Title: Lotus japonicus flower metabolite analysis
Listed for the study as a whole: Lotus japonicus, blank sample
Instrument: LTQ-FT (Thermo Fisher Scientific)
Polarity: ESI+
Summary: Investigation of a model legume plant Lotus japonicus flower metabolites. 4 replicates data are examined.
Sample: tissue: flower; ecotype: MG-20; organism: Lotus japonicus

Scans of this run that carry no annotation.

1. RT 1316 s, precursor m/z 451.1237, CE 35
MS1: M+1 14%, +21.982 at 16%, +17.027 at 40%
[137.024,4]
[157.077,6]
[187.069,4]
[189.144,4]
[193.123,4]
[205.053,6]
[235.064,4]
[243.081,4]
[253.141,5]
[270.027,5]
[271.062,56]
[272.015,3]
[282.036,5]
[289.014,100]
[293.001,4]
[300.003,60]
[300.982,11]
[303.227,4]
[304.166,5]
[311.024,17]
[312.143,3]
[313.145,4]
[317.126,3]
[319.010,7]
[321.078,7]
[326.335,17]
[328.894,18]
[329.962,4]
[330.971,12]
[377.346,3]
[405.042,4]
[414.989,10]
[431.308,6]
[432.065,36]
[433.125,23]
[434.318,4]

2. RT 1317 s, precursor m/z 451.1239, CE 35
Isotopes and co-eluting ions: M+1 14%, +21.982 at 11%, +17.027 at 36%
[137.073,6]
[157.126,7]
[187.026,8]
[189.117,3]
[193.099,6]
[205.054,12]
[243.202,3]
[253.068,4]
[270.022,4]
[271.060,45]
[282.121,7]
[287.874,4]
[289.046,77]
[300.010,100]
[300.993,17]
[302.922,5]
[310.986,24]
[311.968,3]
[313.094,7]
[317.195,3]
[319.161,8]
[321.118,4]
[328.931,31]
[329.917,4]
[331.078,11]
[355.200,3]
[370.117,3]
[377.196,3]
[388.007,4]
[396.961,3]
[405.876,4]
[415.131,11]
[431.376,16]
[432.009,47]
[432.976,28]
[434.169,7]

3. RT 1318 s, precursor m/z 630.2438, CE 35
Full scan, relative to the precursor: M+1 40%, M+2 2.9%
[323.200,6]
[355.137,18]
[356.170,4]
[381.243,4]
[398.104,3]
[501.183,100]
[502.172,20]
[555.206,11]
[556.284,3]
[613.173,2]

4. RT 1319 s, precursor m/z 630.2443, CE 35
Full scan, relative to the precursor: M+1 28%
[323.255,6]
[355.140,22]
[356.205,5]
[381.187,5]
[398.101,2]
[501.252,100]
[502.274,23]
[555.268,11]
[556.372,3]
[612.302,2]
[613.240,2]

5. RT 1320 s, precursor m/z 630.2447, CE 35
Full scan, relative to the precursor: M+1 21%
[323.162,7]
[355.166,22]
[356.280,4]
[381.148,4]
[398.215,4]
[501.187,100]
[502.183,22]
[555.161,10]
[556.260,3]
[613.166,3]

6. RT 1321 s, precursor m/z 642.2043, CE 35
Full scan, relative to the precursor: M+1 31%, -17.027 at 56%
[429.063,3]
[431.264,3]
[447.152,8]
[463.056,100]
[476.901,2]
[479.110,63]
[480.176,15]
[481.212,4]
[592.610,5]
[624.492,9]

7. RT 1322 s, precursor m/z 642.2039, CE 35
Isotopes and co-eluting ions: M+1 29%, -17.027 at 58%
[447.177,6]
[462.986,100]
[479.073,46]
[480.073,11]
[481.164,2]
[592.778,2]
[624.286,6]
[624.950,4]

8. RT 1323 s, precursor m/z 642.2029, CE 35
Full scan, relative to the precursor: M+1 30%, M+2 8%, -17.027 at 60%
[447.135,6]
[462.999,100]
[479.105,42]
[480.142,9]
[592.698,2]
[624.156,2]
[624.902,6]

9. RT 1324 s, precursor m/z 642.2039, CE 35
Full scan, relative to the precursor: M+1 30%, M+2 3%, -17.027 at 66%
[447.101,6]
[462.960,100]
[477.076,3]
[479.076,43]
[480.053,10]
[624.236,3]
[624.841,5]

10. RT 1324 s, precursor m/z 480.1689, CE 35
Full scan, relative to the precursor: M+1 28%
[137.089,5]
[161.158,9]
[163.068,3]
[175.145,6]
[179.176,3]
[187.075,8]
[193.097,17]
[205.120,11]
[235.115,13]
[279.193,3]
[282.146,7]
[291.166,8]
[300.117,20]
[309.254,4]
[311.119,14]
[318.135,7]
[319.097,20]
[323.134,21]
[324.194,3]
[327.081,6]
[329.149,7]
[341.116,74]
[342.139,13]
[358.967,100]
[360.039,13]

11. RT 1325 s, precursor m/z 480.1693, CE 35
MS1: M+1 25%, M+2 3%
[137.108,5]
[161.151,6]
[175.156,6]
[179.100,4]
[187.176,7]
[193.064,19]
[205.094,11]
[235.008,12]
[279.259,2]
[282.143,7]
[291.173,8]
[300.129,19]
[309.162,5]
[311.101,11]
[312.094,3]
[318.132,8]
[319.190,14]
[323.149,14]
[324.249,4]
[327.249,9]
[328.284,3]
[329.102,9]
[341.132,68]
[342.272,11]
[358.972,100]
[360.039,14]

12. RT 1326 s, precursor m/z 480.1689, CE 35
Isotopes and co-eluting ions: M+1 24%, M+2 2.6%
[137.073,5]
[161.094,7]
[175.149,6]
[179.170,4]
[187.174,6]
[193.147,16]
[205.199,10]
[217.195,2]
[235.020,11]
[279.188,3]
[282.230,6]
[291.162,7]
[300.151,19]
[309.310,4]
[311.273,15]
[312.204,2]
[318.155,8]
[319.193,13]
[323.217,16]
[324.243,2]
[327.114,8]
[328.199,2]
[329.162,8]
[341.205,68]
[342.118,8]
[359.026,100]
[360.133,13]

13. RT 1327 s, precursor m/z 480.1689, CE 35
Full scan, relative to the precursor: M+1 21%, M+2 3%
[137.109,6]
[161.088,6]
[163.103,3]
[175.175,7]
[179.083,5]
[187.128,6]
[193.066,14]
[205.181,9]
[217.176,3]
[235.023,15]
[279.235,3]
[282.047,8]
[291.107,9]
[300.081,18]
[309.196,3]
[311.114,11]
[312.203,3]
[318.261,8]
[319.161,8]
[323.127,18]
[324.232,3]
[327.201,8]
[329.072,5]
[341.096,72]
[342.121,11]
[358.995,100]
[359.934,14]

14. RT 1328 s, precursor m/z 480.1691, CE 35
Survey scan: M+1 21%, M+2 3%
[137.073,5]
[161.182,6]
[175.046,7]
[179.158,5]
[187.142,8]
[193.064,18]
[205.102,10]
[217.197,3]
[234.975,13]
[279.233,3]
[282.175,8]
[291.186,8]
[300.116,26]
[309.215,3]
[310.329,2]
[311.247,13]
[318.134,13]
[319.162,9]
[323.125,19]
[324.193,3]
[327.221,9]
[328.679,4]
[329.347,4]
[341.102,73]
[342.102,11]
[358.946,100]
[359.923,10]

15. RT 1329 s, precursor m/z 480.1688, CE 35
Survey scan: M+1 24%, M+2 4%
[137.139,4]
[161.079,7]
[163.144,2]
[175.062,5]
[179.111,3]
[187.038,7]
[193.142,15]
[205.025,8]
[217.163,4]
[234.996,13]
[279.278,3]
[282.162,8]
[291.088,8]
[300.021,22]
[301.026,3]
[309.075,5]
[311.090,12]
[318.152,12]
[319.221,11]
[323.196,17]
[324.178,3]
[327.178,10]
[329.138,8]
[341.142,68]
[342.159,10]
[358.984,100]
[360.100,14]

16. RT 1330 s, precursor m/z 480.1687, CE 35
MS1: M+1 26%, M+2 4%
[137.098,6]
[161.054,9]
[163.034,2]
[175.154,8]
[179.119,4]
[187.016,7]
[193.152,18]
[205.157,9]
[234.945,12]
[279.205,3]
[282.053,8]
[291.103,10]
[300.039,29]
[301.039,2]
[309.256,4]
[311.120,15]
[318.096,11]
[319.177,10]
[323.205,20]
[324.210,3]
[327.091,10]
[329.067,6]
[341.189,72]
[342.239,13]
[358.997,100]
[360.087,13]

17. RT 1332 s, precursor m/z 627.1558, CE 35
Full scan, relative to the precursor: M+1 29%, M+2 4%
[303.105,100]
[464.992,18]

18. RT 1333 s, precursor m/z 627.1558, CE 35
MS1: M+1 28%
[303.121,100]
[465.008,17]

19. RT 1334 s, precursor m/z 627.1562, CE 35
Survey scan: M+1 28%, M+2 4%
[303.075,100]
[465.019,18]

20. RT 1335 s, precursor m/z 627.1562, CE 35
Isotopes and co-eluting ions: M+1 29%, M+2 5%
[303.065,100]
[464.999,16]

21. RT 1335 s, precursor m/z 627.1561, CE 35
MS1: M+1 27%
[303.129,100]
[465.029,18]

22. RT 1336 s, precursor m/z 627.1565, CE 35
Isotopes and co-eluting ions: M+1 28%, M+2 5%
[303.041,100]
[465.017,16]

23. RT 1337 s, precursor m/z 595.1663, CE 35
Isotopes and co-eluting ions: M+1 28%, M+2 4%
[287.137,30]
[433.017,100]
[434.068,6]
[449.182,4]

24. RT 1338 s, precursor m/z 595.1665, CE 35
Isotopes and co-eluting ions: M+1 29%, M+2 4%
[287.091,29]
[433.016,100]
[434.086,7]
[449.141,4]

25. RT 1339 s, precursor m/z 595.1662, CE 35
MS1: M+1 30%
[287.145,30]
[433.045,100]
[434.057,5]
[449.032,5]

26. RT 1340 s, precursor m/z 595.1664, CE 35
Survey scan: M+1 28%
[287.066,27]
[433.014,100]
[434.078,5]
[449.180,3]

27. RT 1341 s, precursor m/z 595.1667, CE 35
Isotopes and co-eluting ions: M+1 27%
[287.113,30]
[433.024,100]
[434.078,4]
[449.019,4]

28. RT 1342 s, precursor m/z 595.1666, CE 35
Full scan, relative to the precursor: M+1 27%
[287.125,32]
[432.993,100]
[434.092,6]
[449.033,4]

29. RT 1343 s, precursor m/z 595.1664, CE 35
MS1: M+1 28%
[287.123,28]
[433.002,100]
[434.143,5]
[449.028,5]

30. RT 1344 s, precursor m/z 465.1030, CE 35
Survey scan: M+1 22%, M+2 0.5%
[303.126,100]
[304.219,4]
